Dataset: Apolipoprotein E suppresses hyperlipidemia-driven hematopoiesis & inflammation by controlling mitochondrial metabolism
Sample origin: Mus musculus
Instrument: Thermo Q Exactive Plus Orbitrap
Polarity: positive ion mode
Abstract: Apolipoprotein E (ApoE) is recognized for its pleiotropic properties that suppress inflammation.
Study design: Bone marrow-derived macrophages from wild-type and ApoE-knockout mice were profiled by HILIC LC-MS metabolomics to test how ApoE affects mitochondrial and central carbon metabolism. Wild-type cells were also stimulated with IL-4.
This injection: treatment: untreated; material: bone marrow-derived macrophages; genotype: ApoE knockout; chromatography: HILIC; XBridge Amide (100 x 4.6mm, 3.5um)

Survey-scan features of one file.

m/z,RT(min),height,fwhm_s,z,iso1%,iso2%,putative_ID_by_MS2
74.0965,0.10,3.2e7,7,-,-,-,
111.0917,0.10,3.5e6,10,1,6,-,
184.1808,0.10,2.2e6,33,1,9,-,C10H22N3+
141.1386,0.13,1.9e6,12,-,-,-,
139.1230,0.13,1.4e6,19,1,9,-,
74.0964,0.16,2.5e7,12,-,-,-,
167.1543,0.16,1.7e6,12,1,8,-,C10H19N2+
79.9898,0.22,2.8e6,7,-,-,-,
95.0604,0.31,1.6e6,19,-,-,-,
105.0423,0.39,2.4e6,7,-,-,-,
105.0423,0.48,2.5e6,7,-,-,-,
95.0604,0.54,1.7e6,26,-,-,-,
132.1019,0.57,2.2e6,97,1,6,-,
81.0448,0.60,6.2e6,30,-,-,-,
83.0603,0.65,1.5e7,28,-,-,-,
79.9898,0.83,3.4e6,7,-,-,-,
83.0603,1.09,1.5e7,17,-,-,-,
81.0448,1.15,6.1e6,28,-,-,-,
95.0604,1.15,1.8e6,51,-,-,-,C5H7N2+
105.0423,1.18,2.8e6,38,-,-,-,
83.0603,1.21,1.5e7,17,-,-,-,
83.0603,1.58,1.5e7,19,-,-,-,
81.0448,1.58,6.1e6,28,-,-,-,
79.9897,1.58,3.7e6,26,-,-,-,
105.0423,1.58,2.8e6,30,-,-,-,
81.0448,1.64,5.6e6,7,-,-,-,
95.0604,1.67,1.7e6,7,-,-,-,
64.0160,1.82,2.4e6,100,-,-,-,
81.0448,1.88,5.5e6,9,-,-,-,
83.0603,1.96,1.5e7,37,1,0,-,
95.0604,1.96,1.8e6,23,-,-,-,C5H7N2+
64.0160,2.14,2.3e6,10,-,-,-,
79.9898,2.17,3.2e6,7,-,-,-,
81.0448,2.22,5.8e6,21,-,-,-,
79.9897,2.34,4.4e6,88,1,2,-,
105.0423,2.34,3.5e6,17,-,-,-,
136.9402,2.34,2.0e6,159,-,-,-,
120.9663,2.34,1.8e6,157,-,-,-,
95.0604,2.34,1.7e6,17,-,-,-,
104.9923,2.34,1.3e6,157,1,2,-,
181.0284,2.43,3.6e6,167,1,6,1,
165.0509,2.43,2.0e6,169,1,3,13,
222.0549,2.43,1.2e6,49,1,8,-,
64.0160,2.48,2.5e6,9,-,-,-,
132.1019,2.51,2.0e6,66,-,-,-,
95.0604,2.80,1.6e6,86,-,-,-,C5H7N2+
721.5060,2.86,2.6e6,8,1,51,14,
776.2309,2.86,1.3e6,8,1,65,53,
886.3991,2.89,1.4e7,8,1,59,17,
680.4792,2.89,6.4e6,8,1,46,10,
869.3710,2.89,3.6e6,8,1,59,19,
695.3576,2.89,2.1e6,10,1,37,10,
610.1836,2.89,1.9e6,8,1,52,36,
702.2126,2.89,1.7e6,8,1,56,42,
663.4531,2.89,1.5e6,8,1,42,9,
654.3316,2.91,2.6e7,10,1,36,8,
886.5571,2.91,7.2e6,10,1,52,-,
536.1660,2.91,7.0e6,8,1,48,32,
884.5425,2.91,6.2e6,10,1,56,-,
860.5422,2.91,5.2e6,10,1,53,-,
888.5723,2.91,4.2e6,10,1,50,-,
628.1943,2.91,2.4e6,10,1,55,39,
637.3038,2.91,1.5e6,10,1,43,10,
862.5568,2.94,4.0e6,10,1,51,-,
838.5573,2.94,3.4e6,8,1,53,-,
391.2844,2.94,3.3e6,10,1,26,-,
554.1758,2.94,2.9e6,8,1,45,29,
840.5718,2.94,2.0e6,10,1,42,-,
836.5419,2.94,1.5e6,10,1,50,-,
422.2902,2.97,1.9e6,8,1,29,90,
402.3215,2.97,1.2e6,8,-,-,-,
366.2276,3.00,2.3e6,8,1,17,-,
386.3265,3.00,1.2e6,10,1,24,-,
399.2503,3.03,5.5e7,8,1,20,3,Tri(butoxyethyl)phosphate; C18H39O7P [M+H]+
338.3418,3.03,2.3e7,8,1,22,3,FA 22:1 amide; C22H43NO [M+H]+
228.1959,3.03,9.9e6,7,1,13,-,
675.6747,3.03,7.3e6,7,1,52,12,
226.1803,3.03,7.3e6,7,1,15,-,
244.1909,3.03,6.6e6,7,1,13,-,
437.2064,3.03,4.2e6,10,1,20,7,
457.3038,3.03,3.2e6,8,1,20,-,
421.2330,3.03,3.2e6,10,1,17,-,
209.1537,3.03,1.8e6,8,-,-,-,
360.1806,3.03,1.8e6,8,-,-,-,
723.6600,3.03,1.6e6,7,1,46,-,
502.3168,3.03,1.4e6,10,1,30,-,
314.2689,3.03,1.4e6,10,-,-,-,
414.2152,3.05,1.2e7,13,1,22,-,
434.3125,3.05,5.7e6,10,1,21,-,
398.2412,3.05,4.8e6,12,-,-,-,
286.2377,3.05,3.9e6,8,1,16,-,
789.4657,3.05,2.7e6,10,1,45,-,
269.2113,3.05,2.6e6,8,1,16,-,
466.4100,3.05,2.4e6,8,1,25,-,
354.3366,3.05,2.0e6,8,1,23,-,
422.3839,3.05,1.9e6,7,1,21,-,
773.4918,3.05,1.9e6,10,1,48,-,
364.3420,3.05,1.7e6,8,1,25,-,
336.3262,3.05,1.2e6,8,1,22,-,
300.2534,3.05,1.2e6,10,1,21,-,
393.2859,3.08,1.4e8,10,1,23,3,
376.2591,3.08,1.7e7,10,1,22,3,
768.5363,3.08,1.1e7,8,1,50,12,
350.3264,3.08,4.1e6,8,1,18,86,
394.3524,3.08,4.1e6,8,1,20,-,
336.3108,3.08,3.0e6,10,1,19,-,
452.3945,3.08,3.0e6,10,1,27,-,
272.2222,3.08,2.6e6,10,1,21,-,
408.3682,3.08,2.6e6,8,1,24,24,
255.1956,3.08,2.3e6,8,-,-,-,
510.4365,3.08,1.9e6,8,1,35,-,
401.3410,3.08,1.7e6,8,1,33,-,
459.3083,3.08,1.7e6,10,-,-,-,
517.3505,3.08,1.6e6,8,-,-,-,
443.3341,3.08,1.5e6,8,-,-,-,
415.2815,3.08,1.3e6,8,-,-,-,
473.3239,3.08,1.3e6,7,-,-,-,
457.3497,3.08,1.2e6,7,-,-,-,
438.3787,3.11,4.3e6,10,1,23,-,
400.3054,3.11,2.7e6,8,1,23,-,
496.4210,3.11,2.6e6,10,1,28,-,
380.3371,3.11,2.5e6,10,1,22,-,
322.2952,3.11,1.7e6,8,-,-,-,
449.2872,3.11,1.5e6,8,-,-,-,
554.4622,3.11,1.4e6,10,1,35,-,
258.2066,3.11,1.3e6,10,-,-,-,
488.3583,3.14,9.2e6,8,1,29,-,
444.3318,3.14,6.6e6,8,1,24,4,
509.2876,3.14,4.5e6,8,1,29,8,
482.4052,3.14,3.7e6,10,1,35,-,
307.2480,3.14,3.6e6,8,1,15,-,
473.2646,3.14,3.6e6,10,1,32,-,
526.4316,3.14,3.5e6,8,1,31,-,
468.3895,3.14,3.0e6,8,1,25,-,
424.3632,3.14,3.0e6,8,1,22,-,
308.2796,3.14,2.8e6,8,1,16,-,
465.2612,3.14,2.7e6,8,1,26,-,
345.2037,3.14,2.3e6,8,-,-,-,
493.3136,3.14,2.2e6,8,1,29,-,
540.4474,3.14,2.1e6,8,1,25,-,
547.3610,3.14,2.1e6,8,1,35,-,
503.3350,3.14,2.1e6,8,-,-,-,
584.4731,3.14,1.8e6,10,1,34,-,
329.2298,3.14,1.6e6,8,-,-,-,
382.3163,3.14,1.5e6,8,-,-,-,
320.2795,3.14,1.4e6,8,-,-,-,
489.3190,3.14,1.4e6,10,1,23,-,
410.3477,3.14,1.3e6,8,-,-,-,
352.3058,3.14,1.2e6,8,1,24,-,
598.4884,3.14,1.1e6,8,-,-,-,
445.2926,3.14,1.1e6,8,-,-,-,
432.2380,3.16,1.6e7,8,1,25,4,
532.3847,3.16,1.1e7,8,1,28,5,
324.2744,3.16,9.4e6,8,1,16,-,
553.3141,3.16,6.2e6,8,1,30,8,
453.1674,3.16,4.1e6,8,1,25,-,
415.2116,3.16,3.3e6,7,-,-,-,
512.4158,3.16,2.7e6,10,1,29,-,
570.4573,3.16,2.5e6,10,1,33,-,
302.2326,3.16,2.2e6,10,1,17,-,
556.4414,3.16,2.2e6,8,1,30,-,
591.3867,3.16,2.1e6,8,1,29,-,
332.2795,3.16,1.7e6,8,-,-,-,
533.3456,3.16,1.7e6,8,-,-,-,
577.3713,3.16,1.7e6,8,1,39,-,
416.2129,3.16,1.6e6,12,-,-,-,
285.2061,3.16,1.5e6,10,-,-,-,
537.3400,3.16,1.5e6,10,1,28,-,
635.4119,3.16,1.4e6,8,1,42,-,
628.4986,3.16,1.3e6,8,1,36,-,
285.0945,3.16,1.2e6,10,-,-,-,
581.3656,3.16,1.2e6,10,1,39,-,
454.3739,3.16,1.1e6,8,-,-,-,
576.4104,3.19,1.0e7,10,1,33,7,
597.3398,3.19,6.5e6,10,1,33,9,
641.3652,3.19,5.2e6,8,1,37,13,
294.2275,3.19,2.8e6,8,-,-,-,
614.4828,3.19,2.0e6,8,1,33,-,
600.4679,3.19,1.8e6,8,1,32,-,
658.5094,3.19,1.5e6,8,1,41,-,
249.2062,3.19,1.5e6,10,-,-,-,
306.2640,3.19,1.5e6,10,-,-,-,
266.2327,3.19,1.1e6,10,-,-,-,
404.2067,3.22,6.8e7,8,1,25,3,C22H30NO6+
425.1361,3.22,2.0e7,8,1,23,5,
387.1805,3.22,1.9e7,7,1,21,-,
83.0604,3.22,1.7e7,56,-,-,-,
445.2332,3.22,1.2e7,10,1,26,4,
620.4360,3.22,1.1e7,8,1,34,7,
664.4626,3.22,9.4e6,7,1,38,9,
708.4880,3.22,6.3e6,8,1,40,9,
685.3908,3.22,5.1e6,8,1,36,14,
409.1621,3.22,4.8e6,8,1,21,-,
387.1928,3.22,3.7e6,7,1,21,15,
368.2642,3.22,2.7e6,8,1,18,-,
288.2170,3.22,2.3e6,10,1,16,-,
258.1702,3.22,2.0e6,8,1,14,-,
324.2017,3.22,1.6e6,8,-,-,-,
644.4937,3.22,1.5e6,8,1,38,-,
271.1906,3.22,1.3e6,10,-,-,-,
621.3978,3.22,1.3e6,8,1,36,-,
263.0817,3.22,1.3e6,8,-,-,-,
688.5191,3.22,1.2e6,7,-,-,-,
625.3912,3.22,1.2e6,8,1,42,-,
811.3075,3.22,1.2e6,7,-,-,-,
702.5351,3.22,1.2e6,8,1,41,-,
310.2224,3.25,1.4e7,8,1,13,-,
293.1959,3.25,7.0e6,8,1,14,-,
228.1959,3.25,5.7e6,8,-,-,-,
331.1517,3.25,3.8e6,8,1,17,6,
752.5135,3.25,3.7e6,7,1,46,-,
729.4174,3.25,3.4e6,8,1,42,15,
315.1777,3.25,2.4e6,10,1,14,9,
796.5401,3.25,2.2e6,8,1,43,-,
773.4428,3.25,2.1e6,8,1,46,-,
817.4693,3.25,1.3e6,8,1,46,-,
501.2894,3.30,2.1e6,8,1,31,-,
316.2117,3.33,4.2e6,10,1,16,-,C16H30NO5+
214.1802,3.33,2.4e6,8,1,10,-,
324.2380,3.33,1.5e6,8,-,-,-,
420.2015,3.33,1.3e6,10,1,27,-,
254.1600,3.36,2.9e6,8,1,9,-,
384.2954,3.36,1.4e6,8,1,16,-,
389.2508,3.39,1.2e6,8,1,20,-,
224.1857,3.41,3.1e6,9,1,9,-,
207.1592,3.41,3.1e6,9,1,8,-,
249.1698,3.41,2.8e6,9,1,11,-,
266.1964,3.41,2.7e6,9,1,11,-,
271.1517,3.41,2.4e6,9,1,13,-,
287.1255,3.41,2.2e6,9,1,11,-,
245.1152,3.41,1.2e6,9,-,-,-,
240.1806,3.44,7.9e7,8,1,11,1,C10H22O5 [M+NH4]+
83.0604,3.44,1.7e7,28,-,-,-,
261.1100,3.44,1.6e7,8,1,10,7,
331.2089,3.44,1.6e7,8,1,15,2,
326.2535,3.44,1.5e7,8,1,15,-,
309.2271,3.44,1.2e7,8,1,14,-,
347.1828,3.44,1.1e7,8,1,15,6,
223.1541,3.44,4.6e6,8,1,9,-,
245.1360,3.44,4.5e6,8,1,10,-,
485.3583,3.44,1.8e6,10,1,31,-,
64.0160,3.47,3.5e6,71,1,3,-,
243.1830,3.47,1.6e6,8,2,31,-,
282.1911,3.47,1.5e6,10,1,11,-,
521.3350,3.47,1.3e6,8,1,28,29,
287.1465,3.47,1.1e6,10,1,14,-,
132.1020,3.50,1.9e6,67,-,-,-,
251.1852,3.53,1.4e8,8,1,13,1,
273.1672,3.53,7.4e7,8,1,13,1,
289.1411,3.53,4.4e7,8,1,12,7,
268.2120,3.53,1.9e7,8,1,11,-,
81.0448,3.53,5.9e6,55,-,-,-,
858.5986,3.58,5.3e6,8,1,53,-,
856.5833,3.58,5.3e6,8,1,56,-,
854.5674,3.58,2.9e6,8,1,62,-,
882.5988,3.58,1.5e6,7,1,60,-,
884.6140,3.58,1.4e6,7,1,56,-,
794.6042,3.61,7.7e7,8,1,50,25,PC O-38:5; C46H84NO7P [M+H]+
834.5996,3.61,1.5e7,8,1,53,-,
836.6136,3.61,1.4e7,8,1,47,-,
792.5888,3.61,1.3e7,8,1,54,-,
820.6195,3.61,9.0e6,7,1,47,-,
832.5860,3.61,8.1e6,8,1,59,-,
818.6045,3.61,7.3e6,8,1,49,-,
822.6345,3.61,6.4e6,7,1,49,25,
830.5689,3.61,5.4e6,8,1,58,-,
88.2887,3.61,3.2e6,7,-,-,-,
790.5726,3.61,2.9e6,8,1,44,-,
88.2872,3.61,1.6e6,8,-,-,-,
88.4002,3.61,1.6e6,8,-,-,-,
816.5873,3.61,1.4e6,7,1,62,-,
848.5545,3.61,1.3e6,8,1,40,-,
808.5835,3.64,6.4e7,8,1,50,-,
768.5883,3.64,6.2e7,8,1,48,14,PC O-36:4; C44H82NO7P [M+H]+
810.5984,3.64,5.7e7,8,1,48,16,PC 38:4; C46H84NO8P [M+H]+
806.5690,3.64,1.9e7,8,1,48,-,
766.5731,3.64,1.8e7,8,1,47,-,
780.5882,3.64,3.7e6,8,1,55,-,
89.8419,3.64,2.6e6,8,-,-,-,
85.3979,3.64,2.5e6,7,-,-,-,
86.9504,3.64,2.5e6,10,-,-,-,
90.0658,3.64,2.0e6,7,-,-,-,
782.5996,3.64,1.9e6,10,1,46,-,
822.5980,3.64,1.4e6,7,1,54,-,
85.3965,3.64,1.3e6,7,-,-,-,
89.9533,3.64,1.2e6,7,-,-,-,
89.8403,3.64,1.2e6,8,-,-,-,
86.9497,3.64,1.2e6,7,-,-,-,
240.1441,3.64,1.2e6,8,-,-,-,
764.5576,3.64,1.1e6,10,1,47,-,
782.5678,3.66,8.5e7,8,1,49,22,
754.5718,3.66,3.1e6,8,1,46,11,
237.1697,3.66,2.9e6,10,1,13,-,
820.5242,3.66,1.8e6,10,1,41,-,
87.0628,3.66,1.7e6,8,-,-,-,
797.5858,3.66,1.6e6,10,1,50,25,
804.5533,3.66,1.6e6,12,1,61,-,
778.5721,3.66,1.3e6,12,1,50,-,
786.5990,3.69,2.4e7,8,1,51,21,
780.5524,3.69,9.1e6,10,1,53,-,
193.1435,3.69,7.7e6,8,1,9,-,
740.5579,3.69,4.0e6,8,1,42,16,
210.1700,3.69,3.9e6,8,1,9,-,
215.1254,3.69,3.7e6,7,1,9,-,
752.5566,3.69,3.6e6,10,1,42,-,
231.0993,3.69,3.3e6,8,1,12,-,
758.5678,3.72,2.6e7,8,1,46,-,
724.5269,3.72,1.2e7,8,1,44,12,
750.5415,3.72,6.7e6,8,1,51,-,
754.5358,3.72,3.5e6,8,1,46,-,
746.6044,3.72,3.5e6,10,1,46,13,
772.5828,3.72,2.5e6,7,1,61,-,
748.5259,3.72,2.4e6,8,1,44,-,
744.5892,3.72,2.0e6,8,1,57,-,
774.5985,3.72,1.5e6,8,1,48,-,
792.5513,3.72,1.5e6,8,1,43,-,
738.5424,3.72,1.2e6,8,1,31,-,
760.5831,3.74,5.2e7,8,1,46,12,PC 34:1; C42H82NO8P [M+H]+
732.5531,3.74,3.3e7,8,1,45,20,
746.5684,3.74,6.0e6,7,1,45,12,
730.5377,3.74,4.3e6,7,1,43,-,
768.5526,3.74,4.0e6,8,1,46,24,
718.5733,3.74,3.2e6,8,1,46,12,
756.5521,3.74,3.2e6,8,1,54,-,
466.1755,3.74,3.1e6,8,1,31,-,
712.5267,3.74,2.6e6,7,1,37,-,
766.5359,3.74,1.6e6,7,1,44,-,
744.5528,3.74,1.4e6,7,1,58,-,
360.3625,3.77,9.6e6,5,-,-,-,
64.0160,3.77,2.8e6,8,-,-,-,
706.5376,3.77,2.8e6,7,1,50,-,
384.2533,3.77,2.7e6,7,-,-,-,
704.5215,3.77,2.3e6,7,-,-,-,
332.3312,3.80,1.7e7,7,1,25,-,C23H42N+
226.1650,3.80,1.1e7,5,-,-,-,
209.1385,3.80,9.6e6,5,-,-,-,
247.0944,3.80,5.1e6,5,-,-,-,
302.2327,3.80,2.8e6,7,-,-,-,
286.3106,3.80,2.6e6,7,-,-,-,
223.1541,3.80,2.2e6,7,-,-,-,
478.3218,3.80,1.6e6,5,-,-,-,
323.1619,3.80,1.5e6,5,-,-,-,
219.1744,3.80,1.5e6,7,-,-,-,
496.3401,3.88,8.2e6,7,1,26,-,LPC 16:0; C24H50NO7P [M+H]+
524.3715,3.88,6.3e6,7,1,26,-,LPC 18:0; C26H54NO7P [M+H]+
522.3558,3.88,1.3e6,5,-,-,-,
335.1061,3.88,1.2e6,7,-,-,-,
151.0963,4.11,1.2e6,5,-,-,-,
217.1045,4.14,1.3e7,20,1,8,1,
233.0784,4.14,4.1e6,22,1,8,7,
168.1229,4.14,1.9e6,5,-,-,-,
83.0603,4.17,1.6e7,20,-,-,-,
130.1590,4.17,3.0e6,25,1,8,-,
261.1307,4.17,1.3e6,19,1,10,-,
192.1594,4.17,1.2e6,19,1,12,-,
388.2535,4.17,1.2e6,27,1,19,-,
300.2013,4.20,3.4e6,27,1,10,-,
344.2273,4.20,2.1e6,25,1,15,3,
151.0964,4.22,1.2e7,8,1,7,-,
168.1229,4.22,7.6e6,7,-,-,-,
239.1487,4.25,4.8e6,29,1,10,-,
195.1225,4.28,6.2e7,29,1,8,1,
212.1490,4.28,2.0e7,29,1,8,1,
256.1753,4.28,6.7e6,31,1,9,1,
173.0784,4.28,4.1e6,51,1,6,-,
132.1019,4.28,2.4e6,105,1,6,-,C6H14NO2+
101.0709,4.28,2.3e6,50,1,4,-,
189.0523,4.28,2.0e6,51,1,5,7,
298.0964,4.28,1.5e6,29,1,11,-,5'-methylthioadenosine; C11H15N5O3S [M+H]+
244.1905,4.28,1.4e6,32,1,13,-,
133.0858,4.28,1.2e6,31,1,6,-,
90.0550,4.28,1.2e6,120,-,-,-,
123.0552,4.31,9.1e6,27,1,6,-,
122.0811,4.31,2.6e6,39,1,4,-,
83.0603,4.42,1.6e7,12,-,-,-,
81.0447,4.42,5.3e6,31,-,-,-,
144.9821,4.45,2.7e6,39,-,-,-,
83.0603,4.56,1.6e7,14,-,-,-,
81.0447,4.56,5.6e6,12,-,-,-,
139.9146,4.56,1.2e6,51,-,-,-,
81.0448,4.71,5.9e6,29,-,-,-,
95.0603,4.74,1.6e6,56,-,-,-,
79.9897,4.85,2.8e6,55,-,-,-,
105.0423,5.06,2.8e6,65,-,-,-,
170.0811,5.09,6.4e6,7,-,-,-,
95.0604,5.09,1.6e6,12,-,-,-,
83.0603,5.11,1.5e7,24,-,-,-,
170.0811,5.23,1.1e7,10,1,8,-,
64.0160,5.23,2.9e6,10,-,-,-,
83.0604,5.34,1.4e7,29,-,-,-,
208.1543,5.34,3.2e6,40,1,9,-,
105.0424,5.49,3.3e6,26,1,4,-,
79.9897,5.63,3.3e6,23,-,-,-,
64.0160,5.63,3.3e6,41,1,2,-,
105.0423,5.63,3.2e6,12,-,-,-,
171.1492,5.66,1.8e6,16,1,8,-,
202.1801,5.69,1.8e7,14,1,12,-,4-Hydroxy-1-(2-hydroxyethyl)-2;2;6;6-tetramethylpiperidine; C11H23NO2 [M+H]+
83.0604,5.89,1.1e7,12,-,-,-,
114.0661,6.46,2.8e6,7,-,-,-,
172.1191,6.55,1.2e6,12,-,-,-,
